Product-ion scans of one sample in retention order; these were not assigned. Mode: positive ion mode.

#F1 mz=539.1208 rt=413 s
peakList = [(69.0344, 1), (85.0309, 3), (127.0368, 2), (362.0891, 2), (377.0862, 100), (378.0909, 21), (378.2029, 1), (379.0934, 4), (419.0897, 1), (425.4825, 1)]

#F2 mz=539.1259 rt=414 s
peakList = [(85.0260, 3), (87.0445, 1), (97.0256, 1), (127.0397, 3), (362.0573, 1), (362.1169, 1), (370.1771, 1), (377.0854, 100), (377.2475, 1), (378.0898, 20), (378.2179, 1), (379.1035, 2), (419.1000, 3)]

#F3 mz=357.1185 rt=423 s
peakList = [(133.0735, 5), (137.0605, 100), (138.0676, 14), (143.0466, 11), (151.0374, 13), (206.1101, 6), (327.1187, 8)]

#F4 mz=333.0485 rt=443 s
peakList = [(119.0961, 5), (134.0799, 6), (171.1290, 6), (301.1249, 5), (318.0365, 100), (319.0381, 15)]

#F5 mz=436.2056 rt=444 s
peakList = [(73.0643, 6), (93.0746, 5), (135.1132, 11), (145.0492, 6), (153.1266, 100), (154.1278, 20)]

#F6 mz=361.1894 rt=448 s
peakList = [(93.0708, 18), (105.0721, 9), (107.0833, 7), (117.0708, 9), (120.0873, 7), (121.1043, 8), (129.0738, 12), (131.0849, 25), (143.0860, 15), (145.1002, 9), (147.0821, 8), (157.0982, 11), (169.0974, 10), (171.1156, 100), (172.1257, 16), (175.0749, 19), (181.0979, 10), (182.1075, 7), (183.1140, 17), (184.1227, 17), (185.1329, 9), (189.1244, 11), (195.1182, 12), (199.1104, 8), (203.1053, 8), (209.1324, 15), (217.1216, 57), (218.1225, 12), (237.1242, 7), (237.1642, 21), (247.1428, 7), (265.1591, 11), (283.1639, 10), (330.0261, 15), (347.0403, 8), (348.0456, 13)]

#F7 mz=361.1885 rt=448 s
peakList = [(93.0674, 10), (105.0707, 13), (107.0884, 9), (120.0874, 10), (121.0726, 10), (121.1012, 9), (129.0697, 10), (131.0810, 24), (143.0862, 22), (145.1004, 21), (157.1015, 21), (171.1168, 100), (172.1200, 14), (173.0966, 9), (175.0761, 21), (183.1121, 13), (189.1295, 10), (195.1151, 10), (199.1109, 22), (209.1272, 14), (217.1212, 59), (218.1272, 9), (237.1230, 10), (237.1578, 15), (238.1639, 9), (247.1457, 13), (255.1383, 10), (265.1580, 12), (283.1678, 12), (293.1502, 11), (311.1624, 8), (330.0378, 19), (331.0640, 11), (333.0179, 10), (347.0422, 17), (348.0461, 26)]

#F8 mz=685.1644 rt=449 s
peakList = [(163.0356, 10), (167.0736, 4), (207.0635, 25), (207.1018, 7), (317.0664, 100), (318.0679, 17), (369.1212, 7), (637.9846, 5)]

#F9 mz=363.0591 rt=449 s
peakList = [(79.0612, 9), (91.0553, 7), (93.0703, 7), (105.0700, 10), (107.0825, 9), (117.0663, 8), (119.0822, 8), (129.0693, 7), (131.0823, 18), (137.0968, 7), (143.0868, 24), (145.1009, 14), (155.0876, 7), (171.1148, 85), (172.1238, 15), (173.1328, 9), (175.0759, 9), (183.1191, 14), (185.1366, 8), (189.1194, 11), (199.1144, 7), (217.1237, 36), (218.1285, 11), (237.1646, 11), (238.1636, 13), (247.1500, 7), (266.1594, 9), (302.0374, 9), (305.0349, 23), (313.0414, 15), (330.0377, 59), (331.0378, 24), (333.0194, 33), (347.0392, 65), (348.0479, 100), (349.0521, 10)]

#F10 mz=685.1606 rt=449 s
peakList = [(207.0650, 29), (208.0602, 5), (208.1044, 4), (317.0644, 100), (318.0645, 11), (369.1066, 5)]

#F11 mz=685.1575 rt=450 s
peakList = [(163.0403, 3), (207.0638, 43), (317.0650, 100), (318.0620, 21), (319.0906, 3), (319.1305, 2), (351.1859, 3), (369.1194, 4)]

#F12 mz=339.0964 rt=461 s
peakList = [(69.0303, 3), (97.0258, 4), (105.0679, 4), (111.0763, 3), (117.0700, 3), (137.0845, 4), (143.0856, 3), (145.0292, 43), (145.1448, 3), (146.0452, 4), (149.0632, 4), (159.1174, 3), (162.1257, 3), (175.2129, 3), (177.0541, 100), (178.0592, 12), (256.2142, 3), (279.0999, 3)]

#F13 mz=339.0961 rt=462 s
peakList = [(69.0313, 3), (81.0667, 4), (85.0286, 3), (87.0577, 3), (95.0841, 4), (97.0264, 9), (111.0759, 5), (127.0383, 3), (129.0670, 3), (135.1139, 5), (145.0279, 18), (145.0969, 4), (159.1386, 3), (177.0541, 100), (178.0546, 16), (179.0634, 3), (196.1081, 4), (279.1149, 3)]

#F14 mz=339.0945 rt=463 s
peakList = [(69.0325, 13), (81.0682, 4), (87.0416, 4), (93.0736, 4), (95.0859, 7), (97.0271, 9), (97.0626, 4), (107.0838, 6), (109.0989, 5), (131.0804, 6), (145.0286, 26), (145.1016, 7), (146.1041, 6), (147.1150, 6), (159.1170, 6), (161.1310, 4), (177.0559, 100), (178.0596, 12), (199.1462, 4), (207.0601, 4), (259.2288, 4)]

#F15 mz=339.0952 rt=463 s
peakList = [(69.0316, 4), (69.0688, 5), (91.0546, 5), (95.0827, 4), (97.0302, 6), (106.0699, 4), (121.0611, 7), (121.1006, 4), (132.1030, 5), (135.1208, 4), (145.0275, 32), (145.0973, 7), (146.0253, 6), (147.1150, 7), (149.0649, 5), (157.1015, 6), (159.1146, 5), (171.1181, 5), (173.0922, 4), (177.0543, 100), (178.0559, 18), (185.1289, 6), (218.1256, 4), (233.1824, 4), (244.1677, 4)]

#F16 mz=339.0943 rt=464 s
peakList = [(69.0327, 5), (81.0721, 9), (85.0624, 6), (93.0682, 6), (95.0865, 7), (97.0293, 9), (99.0464, 4), (105.0724, 8), (107.0863, 5), (109.0659, 6), (117.0689, 4), (137.0571, 4), (145.0263, 31), (145.1023, 10), (149.1275, 7), (159.1243, 5), (171.1160, 6), (173.1272, 7), (177.0544, 100), (178.0580, 10), (183.1149, 6), (185.1287, 10), (190.1858, 6), (219.0819, 5), (273.0130, 6), (287.2450, 5)]

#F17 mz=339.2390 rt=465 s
peakList = [(55.0549, 6), (81.0710, 10), (85.0282, 6), (85.0660, 7), (91.0506, 6), (95.0855, 13), (97.0255, 7), (105.0706, 7), (107.0843, 11), (119.0769, 8), (129.0645, 10), (131.0849, 10), (145.0264, 24), (145.0999, 17), (147.1167, 6), (149.0733, 7), (149.1286, 6), (170.0955, 6), (171.1074, 16), (174.1487, 6), (177.0525, 100), (178.0597, 13), (185.1291, 7), (219.1292, 6), (233.1848, 6), (273.2267, 6)]

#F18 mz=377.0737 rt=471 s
peakList = [(181.1120, 7), (231.0950, 17), (253.1890, 7), (316.0635, 7), (339.1431, 7), (344.0653, 11), (345.0540, 14), (347.0388, 37), (348.1020, 7), (360.0605, 9), (362.0652, 100), (363.0679, 19)]

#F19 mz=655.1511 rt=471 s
peakList = [(177.0549, 27), (177.0956, 5), (178.0601, 9), (287.0470, 6), (317.0651, 100), (318.0653, 24), (319.0595, 4)]

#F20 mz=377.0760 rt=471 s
peakList = [(125.0786, 5), (184.1129, 6), (316.0638, 10), (317.0630, 6), (344.0475, 13), (345.0528, 6), (347.0429, 31), (348.0457, 7), (362.0621, 100), (363.0722, 31), (364.0672, 5)]

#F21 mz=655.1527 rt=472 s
peakList = [(177.0534, 33), (178.0561, 4), (187.1558, 2), (317.0658, 100), (318.0699, 20), (319.0679, 3), (320.0461, 2), (339.1055, 6), (655.1603, 5)]

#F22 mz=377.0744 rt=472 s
peakList = [(149.0882, 7), (181.0639, 6), (217.1208, 5), (225.2130, 6), (275.1963, 5), (315.7412, 10), (316.0617, 7), (319.0531, 6), (344.0562, 16), (345.0612, 5), (347.0396, 30), (347.0886, 18), (349.0446, 10), (349.0859, 5), (362.0628, 100), (363.0721, 18)]

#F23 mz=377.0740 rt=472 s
peakList = [(69.0305, 5), (131.0827, 5), (132.0612, 6), (165.1473, 6), (177.0699, 6), (205.0636, 7), (263.1262, 5), (316.0512, 6), (344.0617, 9), (347.0418, 28), (348.0468, 7), (359.0638, 5), (362.0641, 100), (363.0698, 15), (364.0694, 8)]

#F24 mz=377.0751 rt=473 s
peakList = [(93.0528, 6), (288.0575, 6), (319.0719, 11), (344.0659, 10), (347.0400, 39), (348.0483, 10), (362.0633, 100), (362.2433, 6), (363.0694, 28), (363.1339, 7)]

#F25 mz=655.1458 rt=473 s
peakList = [(177.0559, 25), (178.0616, 3), (317.0644, 100), (318.0675, 21), (319.0731, 4), (321.0915, 2), (339.1101, 7)]

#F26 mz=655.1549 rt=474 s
peakList = [(145.0287, 3), (177.0537, 25), (236.1461, 3), (317.0656, 100), (318.0684, 11), (319.0713, 4), (339.1102, 5)]

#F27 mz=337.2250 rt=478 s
peakList = [(69.0683, 4), (79.0551, 6), (81.0696, 20), (85.0638, 7), (91.0544, 6), (93.0698, 11), (95.0851, 11), (97.1008, 5), (105.0698, 10), (107.0839, 5), (109.1025, 6), (119.0878, 5), (121.0644, 100), (122.0662, 9), (133.0628, 10), (135.0817, 7), (135.1173, 5), (137.0606, 58), (138.0595, 5), (145.0663, 6), (147.0806, 18), (151.0750, 6), (157.1106, 5), (159.0793, 10), (161.0950, 14), (162.0854, 7), (173.0985, 9), (175.1086, 5), (177.0553, 15), (177.0925, 7), (185.0992, 6), (189.1249, 4), (199.1092, 4), (201.1267, 6), (213.1290, 5), (227.1413, 7)]

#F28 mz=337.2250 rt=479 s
peakList = [(67.0546, 5), (69.0730, 4), (81.0693, 25), (85.0633, 9), (91.0545, 4), (93.0696, 6), (95.0856, 13), (105.0705, 3), (107.0496, 4), (107.0845, 4), (109.1004, 7), (119.0827, 4), (121.0651, 100), (122.0691, 5), (123.1151, 3), (133.0642, 11), (135.0827, 3), (135.1149, 4), (137.0603, 39), (138.0609, 4), (145.0648, 8), (147.0792, 13), (151.0747, 4), (159.0835, 7), (161.0946, 10), (163.0763, 3), (173.0982, 6), (175.1100, 3), (177.0535, 3), (177.0896, 3), (187.1099, 3), (191.1012, 3), (199.1113, 3), (201.1276, 4), (213.1231, 3), (227.1430, 3)]

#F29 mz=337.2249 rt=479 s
peakList = [(67.0547, 5), (69.0682, 6), (79.0540, 3), (81.0692, 24), (83.0839, 3), (85.0631, 8), (91.0538, 4), (93.0708, 6), (95.0864, 14), (105.0688, 7), (107.0489, 3), (107.0840, 6), (109.0659, 3), (109.1011, 6), (119.0858, 3), (121.0650, 100), (122.0669, 13), (123.1129, 3), (133.0645, 8), (135.0791, 6), (137.0600, 52), (137.1313, 3), (138.0628, 7), (145.0631, 9), (145.0965, 3), (147.0795, 15), (149.1293, 4), (151.0728, 5), (159.0794, 10), (161.0955, 13), (162.0995, 4), (173.0976, 11), (187.1107, 3), (199.1118, 3), (201.1276, 4), (301.2173, 4)]

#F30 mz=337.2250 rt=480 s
peakList = [(67.0536, 4), (69.0689, 4), (79.0529, 4), (81.0696, 24), (83.0853, 4), (85.0654, 8), (91.0546, 4), (93.0713, 5), (95.0859, 14), (105.0694, 5), (107.0486, 5), (107.0853, 5), (109.0651, 7), (109.1005, 7), (121.0643, 100), (122.0687, 7), (133.0628, 11), (135.0788, 8), (135.1158, 3), (137.0587, 54), (137.1319, 3), (138.0642, 4), (145.0634, 9), (147.0813, 16), (149.1309, 3), (151.0760, 4), (159.0815, 11), (161.0966, 12), (163.1487, 3), (173.0952, 11), (175.1104, 4), (185.0975, 2), (187.1112, 5), (199.1102, 4), (201.1271, 4), (213.1291, 3)]

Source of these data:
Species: Eremophila incisa
Acquired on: micrOTOF-Q II
Preparation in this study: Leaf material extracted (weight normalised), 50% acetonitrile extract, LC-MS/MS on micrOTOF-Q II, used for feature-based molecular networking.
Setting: eremean
Material: leaf extract
Phylogenetic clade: h12
Title: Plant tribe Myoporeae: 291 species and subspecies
